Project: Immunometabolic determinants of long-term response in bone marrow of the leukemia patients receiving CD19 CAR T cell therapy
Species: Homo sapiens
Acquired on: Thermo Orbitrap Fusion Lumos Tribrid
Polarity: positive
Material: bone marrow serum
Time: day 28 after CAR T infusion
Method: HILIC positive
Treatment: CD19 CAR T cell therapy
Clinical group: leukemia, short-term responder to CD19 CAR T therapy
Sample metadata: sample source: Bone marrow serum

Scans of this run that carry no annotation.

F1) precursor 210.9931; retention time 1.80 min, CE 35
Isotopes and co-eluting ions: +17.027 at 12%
43.0177 (791), 55.0540 (914), 67.0540 (630), 69.0696 (324), 81.0696 (878), 91.0540 (425), 95.0852 (999), 109.1007 (382), 161.1957 (286), 192.8435 (314)

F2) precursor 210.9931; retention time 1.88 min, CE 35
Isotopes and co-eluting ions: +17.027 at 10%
43.0177 (999), 55.0541 (944), 59.0488 (516), 67.0539 (713), 69.0696 (570), 79.0541 (426), 81.0696 (653), 86.9455 (634), 91.0537 (532), 95.0853 (787)

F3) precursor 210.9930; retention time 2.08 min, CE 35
43.0176 (822), 55.0540 (999), 67.0540 (858), 69.0694 (406), 79.0539 (445), 81.0695 (942), 86.9452 (344), 93.0696 (509), 95.0851 (919), 109.1008 (459)

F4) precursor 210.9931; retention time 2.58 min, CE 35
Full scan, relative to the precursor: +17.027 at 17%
43.0177 (687), 55.0540 (999), 67.0540 (932), 81.0444 (361), 81.0695 (745), 95.0851 (909), 109.1008 (321), 158.0896 (267), 170.0215 (270)

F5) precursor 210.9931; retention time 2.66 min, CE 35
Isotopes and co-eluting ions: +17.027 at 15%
43.0177 (640), 55.0540 (687), 67.0540 (511), 69.0696 (404), 81.0444 (503), 81.0697 (613), 95.0852 (999)

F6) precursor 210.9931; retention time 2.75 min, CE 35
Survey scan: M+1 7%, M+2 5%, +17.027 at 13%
43.0177 (695), 55.0541 (819), 67.0539 (778), 79.0946 (334), 81.0444 (709), 81.0695 (999), 93.0692 (449), 94.0762 (313), 95.0852 (720), 148.0009 (323)

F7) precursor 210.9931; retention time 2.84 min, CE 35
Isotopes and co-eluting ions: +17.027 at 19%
41.9886 (395), 43.0176 (505), 55.0541 (646), 67.0540 (912), 81.0445 (869), 81.0697 (808), 95.0851 (999), 103.1094 (437), 144.0841 (433), 163.9092 (488)

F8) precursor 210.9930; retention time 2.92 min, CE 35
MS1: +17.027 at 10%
55.0541 (999), 67.0540 (714), 67.9286 (540), 79.0390 (571), 81.0443 (689), 95.0854 (826), 131.9147 (560), 143.0082 (654), 144.8286 (799)

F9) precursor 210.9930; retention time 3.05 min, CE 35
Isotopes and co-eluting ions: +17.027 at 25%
43.0177 (622), 55.0541 (999), 67.0541 (596), 81.0697 (560), 93.0697 (628), 95.0852 (620), 145.0534 (558), 192.0776 (512)

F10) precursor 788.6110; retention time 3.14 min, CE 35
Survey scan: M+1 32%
86.0962 (127), 124.9995 (77), 184.0732 (999), 185.0766 (112), 186.0777 (47), 788.6130 (49)

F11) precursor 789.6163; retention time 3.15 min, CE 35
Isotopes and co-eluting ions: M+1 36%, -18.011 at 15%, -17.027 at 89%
86.0961 (125), 124.9995 (83), 184.0732 (999), 185.0765 (176), 186.0776 (57), 789.6188 (53)

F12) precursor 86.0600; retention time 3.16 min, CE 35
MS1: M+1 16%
41.0384 (210), 42.0337 (58), 56.0492 (71), 58.0649 (296), 68.0492 (999), 71.0726 (124), 86.0597 (557)

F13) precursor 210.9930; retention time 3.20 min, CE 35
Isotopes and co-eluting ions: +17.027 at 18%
43.0176 (609), 55.0541 (616), 67.0540 (838), 69.0698 (495), 81.0694 (499), 95.0853 (999), 172.9869 (476), 200.7839 (459), 202.9102 (534), 205.0499 (579)

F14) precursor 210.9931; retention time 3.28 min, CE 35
43.0177 (513), 54.0081 (585), 55.0540 (739), 67.0541 (999), 81.0694 (811), 109.1011 (665), 187.1363 (715), 195.7760 (573)

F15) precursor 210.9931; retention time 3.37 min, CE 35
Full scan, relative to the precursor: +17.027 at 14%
41.0385 (349), 43.0177 (597), 51.0527 (391), 55.0540 (999), 57.0697 (379), 67.0541 (680), 71.8951 (432), 81.0695 (631), 93.0695 (432), 95.0853 (839)

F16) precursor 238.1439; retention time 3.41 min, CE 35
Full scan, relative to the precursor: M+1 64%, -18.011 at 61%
44.0493 (133), 62.0597 (151), 70.0648 (137), 72.0440 (140), 102.0909 (609), 109.0643 (181), 121.0644 (533), 149.0956 (999), 175.0987 (160), 220.1327 (197)

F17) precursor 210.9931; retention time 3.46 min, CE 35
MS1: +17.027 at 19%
41.0384 (455), 43.0177 (760), 55.0539 (999), 62.0701 (358), 67.0539 (856), 69.0695 (634), 81.0695 (960), 91.0540 (479), 95.0850 (804), 151.1226 (376)

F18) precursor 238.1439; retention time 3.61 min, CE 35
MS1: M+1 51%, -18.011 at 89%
44.0493 (144), 62.0597 (119), 70.0648 (114), 72.0440 (143), 102.0910 (526), 109.0643 (192), 121.0644 (458), 149.0957 (999), 220.1329 (232), 238.1437 (117)

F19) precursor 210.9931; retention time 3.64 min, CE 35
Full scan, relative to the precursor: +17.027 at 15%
41.0384 (326), 43.0177 (398), 51.9347 (305), 55.0540 (999), 67.0540 (922), 81.0697 (752), 91.0539 (347), 95.0853 (734), 136.0748 (311)

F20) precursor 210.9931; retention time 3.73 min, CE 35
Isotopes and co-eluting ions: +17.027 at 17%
43.0177 (604), 55.0539 (942), 57.0698 (483), 67.0538 (999), 81.0445 (405), 81.0695 (931), 93.0695 (547), 95.0486 (395), 95.0603 (549), 95.0853 (711)

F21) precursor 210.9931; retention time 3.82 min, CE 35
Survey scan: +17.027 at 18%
43.0177 (648), 55.0540 (999), 67.0539 (924), 69.0697 (404), 81.0443 (329), 81.0697 (661), 83.0853 (350), 95.0851 (518), 109.1005 (378), 196.9142 (348)

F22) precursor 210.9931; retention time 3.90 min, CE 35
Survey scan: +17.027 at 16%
43.0178 (498), 55.0235 (333), 55.0541 (805), 67.0540 (571), 81.0696 (999), 95.0853 (748), 167.1274 (311)

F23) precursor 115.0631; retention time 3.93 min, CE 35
43.0289 (75), 44.0493 (999), 45.0463 (121), 45.0526 (809), 115.0629 (59)

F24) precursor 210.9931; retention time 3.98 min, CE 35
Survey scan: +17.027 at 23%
43.0177 (983), 53.0430 (380), 55.0540 (906), 59.9356 (396), 62.0245 (446), 70.9144 (355), 81.0447 (391), 81.0697 (756), 95.0850 (999)

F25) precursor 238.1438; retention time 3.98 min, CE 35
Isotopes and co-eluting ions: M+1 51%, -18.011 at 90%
44.0493 (122), 62.0600 (84), 72.0441 (177), 87.0438 (98), 91.0539 (81), 102.0910 (621), 109.0644 (146), 121.0643 (502), 149.0956 (999), 220.1326 (213)

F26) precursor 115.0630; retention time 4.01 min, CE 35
43.0289 (80), 44.0493 (999), 45.0463 (97), 45.0526 (760), 115.0628 (78)

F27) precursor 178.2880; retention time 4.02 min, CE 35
43.0177 (615), 45.0333 (619), 69.0332 (999), 91.0541 (755), 100.0750 (516), 135.0990 (702), 172.0382 (505)

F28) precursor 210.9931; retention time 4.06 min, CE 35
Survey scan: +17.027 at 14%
41.9688 (604), 55.0540 (713), 69.0696 (755), 81.0695 (929), 83.0854 (695), 84.0833 (677), 95.0852 (999), 193.1328 (724)

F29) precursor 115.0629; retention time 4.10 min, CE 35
43.0289 (71), 44.0493 (999), 45.0463 (110), 45.0526 (755), 115.0628 (84)

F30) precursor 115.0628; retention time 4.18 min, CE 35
43.0289 (87), 44.0493 (999), 45.0463 (104), 45.0526 (690), 115.0628 (81)

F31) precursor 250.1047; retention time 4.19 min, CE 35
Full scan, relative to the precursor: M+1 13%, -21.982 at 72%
44.0493 (148), 114.0658 (999)

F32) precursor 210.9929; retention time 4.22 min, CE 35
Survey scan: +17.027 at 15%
55.0472 (740), 57.0697 (900), 65.0268 (765), 67.0538 (895), 69.0696 (795), 93.0694 (731), 95.0600 (842), 95.0850 (993), 113.8684 (861), 151.1226 (999)

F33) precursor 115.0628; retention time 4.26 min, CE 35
43.0289 (96), 44.0493 (999), 45.0463 (108), 45.0526 (713), 115.0628 (59)

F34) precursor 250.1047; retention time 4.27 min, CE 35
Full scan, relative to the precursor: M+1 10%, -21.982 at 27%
44.0493 (164), 114.0658 (999)

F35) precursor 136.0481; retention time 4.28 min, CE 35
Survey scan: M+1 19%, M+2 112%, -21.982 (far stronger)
48.9650 (767), 71.0142 (889), 78.0404 (999), 85.0796 (841)

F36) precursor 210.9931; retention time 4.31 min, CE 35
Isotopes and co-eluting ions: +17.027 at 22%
43.0177 (623), 55.0540 (999), 70.9172 (506), 81.0695 (776), 95.0854 (556), 107.9916 (586), 151.1221 (587)

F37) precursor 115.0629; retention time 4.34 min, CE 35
43.0289 (63), 44.0493 (999), 45.0463 (109), 45.0526 (659), 115.0629 (89)

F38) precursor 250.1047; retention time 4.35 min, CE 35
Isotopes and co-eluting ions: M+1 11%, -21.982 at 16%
44.0493 (150), 114.0658 (999)

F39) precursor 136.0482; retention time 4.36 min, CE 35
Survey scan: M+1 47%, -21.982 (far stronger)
40.3241 (878), 40.7700 (843), 45.7601 (873), 47.7629 (931), 53.6288 (955), 53.8875 (956), 98.1028 (999), 100.0545 (881)

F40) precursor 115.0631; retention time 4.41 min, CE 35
43.0289 (97), 44.0493 (999), 45.0463 (103), 45.0526 (665), 115.0628 (57)

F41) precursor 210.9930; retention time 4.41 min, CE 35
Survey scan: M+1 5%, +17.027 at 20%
42.9621 (397), 43.0177 (748), 55.0541 (999), 62.0527 (385), 67.0540 (679), 69.0696 (629), 81.0695 (911), 93.0697 (529), 95.0851 (461), 187.1273 (404)

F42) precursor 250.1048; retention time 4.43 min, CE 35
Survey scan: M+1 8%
44.0493 (149), 114.0658 (999)

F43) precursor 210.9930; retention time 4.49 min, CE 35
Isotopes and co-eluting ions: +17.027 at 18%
43.0177 (831), 45.9251 (349), 55.0541 (808), 62.9293 (337), 67.0540 (869), 69.0697 (580), 81.0695 (999), 95.0601 (370), 95.0854 (914), 119.0606 (330)

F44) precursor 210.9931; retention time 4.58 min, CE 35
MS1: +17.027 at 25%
43.0177 (993), 55.0540 (621), 57.0697 (387), 67.0540 (967), 69.0695 (350), 81.0695 (896), 91.0539 (475), 95.0851 (999), 106.0701 (374), 109.1009 (422)

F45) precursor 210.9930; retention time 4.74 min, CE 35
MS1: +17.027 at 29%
41.0384 (385), 43.0177 (975), 55.0540 (999), 67.0540 (907), 81.0695 (434), 91.0540 (401), 93.0695 (519), 95.0852 (933), 96.0576 (373), 151.1223 (377)

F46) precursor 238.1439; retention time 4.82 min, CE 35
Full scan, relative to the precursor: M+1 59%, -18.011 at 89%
44.0493 (139), 62.0598 (179), 70.0648 (179), 72.0441 (165), 102.0909 (630), 109.0644 (189), 121.0643 (532), 149.0957 (999), 175.0988 (137), 220.1325 (218)

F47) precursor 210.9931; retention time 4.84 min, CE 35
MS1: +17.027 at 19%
43.0177 (421), 55.0540 (805), 67.0540 (631), 69.0695 (455), 79.0538 (309), 81.0444 (453), 81.0696 (415), 95.0852 (999), 143.9881 (349), 151.1220 (342)

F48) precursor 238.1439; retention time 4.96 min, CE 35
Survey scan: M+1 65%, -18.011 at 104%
44.0493 (153), 62.0597 (150), 70.0648 (188), 72.0441 (191), 102.0910 (552), 109.0643 (166), 121.0643 (498), 149.0956 (999), 220.1326 (203), 238.1429 (107)

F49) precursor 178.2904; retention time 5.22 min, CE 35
58.0649 (312), 91.0539 (999), 119.0489 (294)

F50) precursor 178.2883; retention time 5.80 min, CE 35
47.9078 (398), 58.0649 (474), 58.9527 (360), 59.0602 (982), 91.0538 (999), 115.9433 (423), 122.1099 (334), 164.9274 (372)

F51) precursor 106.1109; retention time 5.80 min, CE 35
44.0494 (227), 47.0376 (314), 60.0805 (867), 83.9758 (217), 106.1109 (999)

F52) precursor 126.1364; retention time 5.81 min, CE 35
41.0385 (465), 47.9022 (263), 61.0916 (261), 62.0884 (999), 69.0332 (679), 77.9778 (261), 81.0443 (957), 121.8563 (278)

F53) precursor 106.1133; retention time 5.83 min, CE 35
42.7002 (603), 44.4066 (557), 52.5064 (564), 55.2133 (558), 60.0806 (999), 61.7657 (571), 65.3684 (634), 87.8357 (673), 94.5322 (561), 106.1107 (837)

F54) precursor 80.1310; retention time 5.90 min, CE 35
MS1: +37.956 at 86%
44.0462 (451), 60.0743 (414), 62.0883 (999)

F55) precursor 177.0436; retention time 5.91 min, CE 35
44.0493 (614), 45.0333 (649), 100.0563 (537), 134.0960 (999)

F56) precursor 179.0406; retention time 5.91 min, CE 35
45.0333 (793), 50.9516 (642), 51.8937 (662), 73.0281 (897), 103.9508 (711), 120.0805 (999)

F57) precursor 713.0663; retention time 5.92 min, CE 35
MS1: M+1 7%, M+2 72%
71.0367 (149), 88.0633 (86), 177.0431 (900), 179.0401 (999), 181.0372 (213), 283.0493 (388), 285.0465 (826), 287.0437 (448), 338.0496 (325), 340.0465 (250)

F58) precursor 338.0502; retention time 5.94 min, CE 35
51.0515 (553), 55.0687 (611), 71.0368 (999), 88.0049 (552), 106.9443 (550), 153.0632 (537), 200.1909 (592), 232.9570 (644), 253.1039 (707), 279.9705 (573)

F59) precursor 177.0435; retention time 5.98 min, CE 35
44.0493 (818), 45.0333 (999), 61.0891 (825), 128.0629 (785), 134.0959 (999), 144.8295 (856), 160.8828 (782), 161.8027 (758)

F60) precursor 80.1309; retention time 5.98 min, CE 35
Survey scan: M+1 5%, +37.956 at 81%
44.0463 (251), 60.0744 (427), 62.0884 (999)

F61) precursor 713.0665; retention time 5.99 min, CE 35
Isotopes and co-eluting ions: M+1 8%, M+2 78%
177.0431 (929), 179.0401 (999), 181.0371 (228), 283.0494 (176), 285.0464 (407), 287.0437 (246), 336.0526 (83), 338.0497 (312), 339.0476 (47), 340.0466 (269)

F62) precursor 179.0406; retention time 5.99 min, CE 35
45.0334 (714), 64.8987 (650), 73.0282 (999), 176.0533 (688)

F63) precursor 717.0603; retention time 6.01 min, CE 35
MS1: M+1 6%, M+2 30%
71.0368 (128), 177.0432 (408), 179.0402 (999), 181.0372 (603), 285.0467 (509), 287.0438 (769), 289.0409 (405), 338.0497 (113), 340.0467 (220), 342.0435 (181)

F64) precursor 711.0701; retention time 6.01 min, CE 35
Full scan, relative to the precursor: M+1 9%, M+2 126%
177.0434 (999), 179.0404 (654), 181.0375 (69), 283.0497 (242), 285.0468 (387), 287.0441 (77), 336.0529 (147), 338.0499 (317), 340.0466 (93)

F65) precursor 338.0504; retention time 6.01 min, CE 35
68.9425 (406), 71.0367 (999), 74.0533 (432), 141.1402 (407), 239.9447 (462)

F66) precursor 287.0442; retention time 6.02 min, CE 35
50.0295 (311), 50.7250 (364), 54.9653 (298), 57.5416 (306), 115.8997 (296), 125.3447 (311), 178.2839 (653), 178.2932 (999), 193.3643 (329), 285.3889 (312)

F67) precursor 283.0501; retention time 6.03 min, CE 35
58.1732 (343), 149.4669 (369), 149.5891 (342), 149.5984 (730), 149.6075 (775), 149.6168 (999), 149.6262 (547), 149.6349 (737), 178.2876 (659), 255.7709 (356)

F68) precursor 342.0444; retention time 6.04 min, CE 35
128.9017 (883), 134.0163 (936), 200.1625 (967), 290.2085 (999)

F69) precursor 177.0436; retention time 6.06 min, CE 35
41.3176 (726), 41.5477 (834), 42.7184 (742), 50.7252 (999), 54.9562 (792), 57.1711 (672), 63.4365 (711), 65.3874 (750), 122.3826 (691), 168.4014 (702)

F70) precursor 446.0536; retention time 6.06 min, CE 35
61.9904 (139), 71.0367 (999), 73.0337 (206), 83.0989 (112), 88.0632 (349), 177.0429 (373), 179.0400 (542), 252.1838 (125), 285.0457 (199)

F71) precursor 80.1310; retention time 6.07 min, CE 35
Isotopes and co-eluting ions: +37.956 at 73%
44.0462 (270), 60.0743 (215), 62.0884 (999), 76.9013 (134)

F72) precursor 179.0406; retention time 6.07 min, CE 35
52.8966 (397), 73.0281 (999), 90.0477 (414), 102.1233 (358), 126.9221 (372)

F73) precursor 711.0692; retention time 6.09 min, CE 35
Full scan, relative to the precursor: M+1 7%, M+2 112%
177.0431 (999), 179.0401 (620), 181.0370 (48), 283.0493 (242), 285.0464 (333), 287.0438 (97), 336.0527 (179), 337.0508 (31), 338.0496 (293), 340.0465 (102)

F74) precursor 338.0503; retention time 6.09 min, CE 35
71.0368 (999), 87.9543 (972), 112.0112 (797), 123.0204 (848), 289.9467 (962)

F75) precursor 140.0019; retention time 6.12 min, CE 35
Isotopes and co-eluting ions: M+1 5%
42.0337 (548), 51.9279 (407), 55.0321 (477), 57.9347 (615), 60.8981 (460), 83.0602 (706), 98.9837 (999), 120.9378 (456), 128.0473 (452)

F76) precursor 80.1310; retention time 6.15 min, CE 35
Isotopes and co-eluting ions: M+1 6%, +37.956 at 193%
44.0462 (332), 56.9269 (99), 60.0743 (230), 62.0884 (999), 67.0614 (103), 73.0379 (92)

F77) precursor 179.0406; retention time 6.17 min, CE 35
40.3248 (682), 50.3177 (612), 50.7255 (640), 51.0803 (663), 62.0016 (680), 64.6996 (634), 73.0281 (999), 75.2669 (656), 91.4168 (716), 93.1609 (588)

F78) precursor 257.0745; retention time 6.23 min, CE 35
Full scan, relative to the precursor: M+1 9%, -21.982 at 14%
60.0806 (526), 77.9633 (355), 83.9870 (316), 169.0744 (369), 257.0733 (999)

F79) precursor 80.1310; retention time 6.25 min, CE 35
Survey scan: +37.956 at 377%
44.0462 (197), 44.2894 (63), 50.7262 (72), 51.4640 (64), 55.1072 (62), 56.2284 (68), 60.0744 (157), 62.0884 (750), 62.0979 (999), 80.1307 (925)

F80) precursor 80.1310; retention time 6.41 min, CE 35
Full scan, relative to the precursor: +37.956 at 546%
44.0463 (212), 55.0501 (105), 57.9991 (85), 60.0744 (219), 62.0884 (999)

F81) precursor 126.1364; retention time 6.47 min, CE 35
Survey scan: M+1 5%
41.0384 (594), 53.0384 (329), 62.0884 (999), 64.0857 (278), 69.0333 (550), 71.9272 (257), 81.0444 (631), 84.0802 (334)

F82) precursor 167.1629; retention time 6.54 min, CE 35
79.0539 (49), 92.0572 (34), 94.0728 (61), 104.0572 (316), 121.0837 (999)

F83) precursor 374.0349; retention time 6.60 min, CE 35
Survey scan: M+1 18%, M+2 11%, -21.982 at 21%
120.0050 (79), 147.9934 (274), 150.0089 (85), 175.0056 (999), 190.0165 (355), 204.0069 (303), 218.0113 (73), 223.0254 (101), 232.0019 (129), 374.0341 (313)

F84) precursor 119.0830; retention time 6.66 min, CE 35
58.0649 (758), 59.0682 (999), 59.0727 (396), 60.0697 (66), 60.0760 (528)

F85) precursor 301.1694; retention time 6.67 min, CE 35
138.0245 (62), 169.0667 (503), 184.0903 (999)

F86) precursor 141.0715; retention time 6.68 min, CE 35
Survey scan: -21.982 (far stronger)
40.0561 (48), 48.0468 (51), 74.0672 (55), 74.0961 (234), 75.0995 (999), 91.9630 (56), 98.9343 (52), 141.0712 (698)

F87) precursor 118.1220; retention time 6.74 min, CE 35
58.0649 (999), 59.0727 (585)

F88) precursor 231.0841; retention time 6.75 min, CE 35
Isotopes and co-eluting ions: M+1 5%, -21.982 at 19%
49.9587 (94), 118.0862 (116), 167.9948 (98), 186.9551 (98), 231.0839 (999)

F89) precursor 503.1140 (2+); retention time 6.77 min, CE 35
86.0964 (34), 215.0361 (38), 216.0439 (43), 266.0470 (45), 299.0269 (30), 330.0452 (92), 343.0165 (188), 346.0400 (139), 374.0348 (999), 418.0249 (132)

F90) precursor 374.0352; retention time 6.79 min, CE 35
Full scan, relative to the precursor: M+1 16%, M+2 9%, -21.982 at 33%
86.0961 (346), 138.8430 (312), 147.9935 (592), 162.0219 (476), 215.0355 (999), 216.0411 (938), 217.0474 (628), 344.0194 (984), 346.0387 (325), 347.0431 (529)

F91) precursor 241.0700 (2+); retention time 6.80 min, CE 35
84.0805 (900), 85.0884 (436), 86.0962 (437), 98.9751 (708), 116.9856 (332), 126.0118 (750), 166.0305 (999), 183.0335 (375), 197.0490 (408), 227.0056 (362)

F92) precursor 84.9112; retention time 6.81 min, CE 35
42.0336 (29), 43.0177 (95), 43.0370 (16), 56.0494 (6), 84.9109 (999)

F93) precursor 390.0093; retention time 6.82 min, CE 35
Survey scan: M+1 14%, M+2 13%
72.0715 (41), 137.0494 (41), 161.0946 (45), 193.0186 (43), 244.0029 (52), 358.9892 (115), 390.0085 (999)

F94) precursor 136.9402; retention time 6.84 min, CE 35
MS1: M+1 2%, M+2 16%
50.9147 (926), 78.0007 (787), 123.0541 (808), 124.9728 (999)

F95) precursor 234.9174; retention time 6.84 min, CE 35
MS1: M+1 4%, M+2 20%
58.0649 (35), 86.0961 (999), 136.9397 (605)

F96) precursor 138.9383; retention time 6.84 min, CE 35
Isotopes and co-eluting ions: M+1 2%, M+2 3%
40.9611 (999)

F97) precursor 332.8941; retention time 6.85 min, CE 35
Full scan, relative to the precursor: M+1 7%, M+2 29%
136.9397 (999)

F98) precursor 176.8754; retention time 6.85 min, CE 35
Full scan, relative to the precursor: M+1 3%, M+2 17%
41.0472 (67), 45.0333 (86), 55.0271 (72), 64.0206 (69), 94.0187 (79), 134.0958 (88), 176.8750 (999)

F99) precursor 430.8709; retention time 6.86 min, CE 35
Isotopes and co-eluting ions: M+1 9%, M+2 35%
136.9399 (999), 234.9172 (339)

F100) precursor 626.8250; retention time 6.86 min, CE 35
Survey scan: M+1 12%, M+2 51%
136.9400 (999), 234.9171 (649), 332.8939 (358)
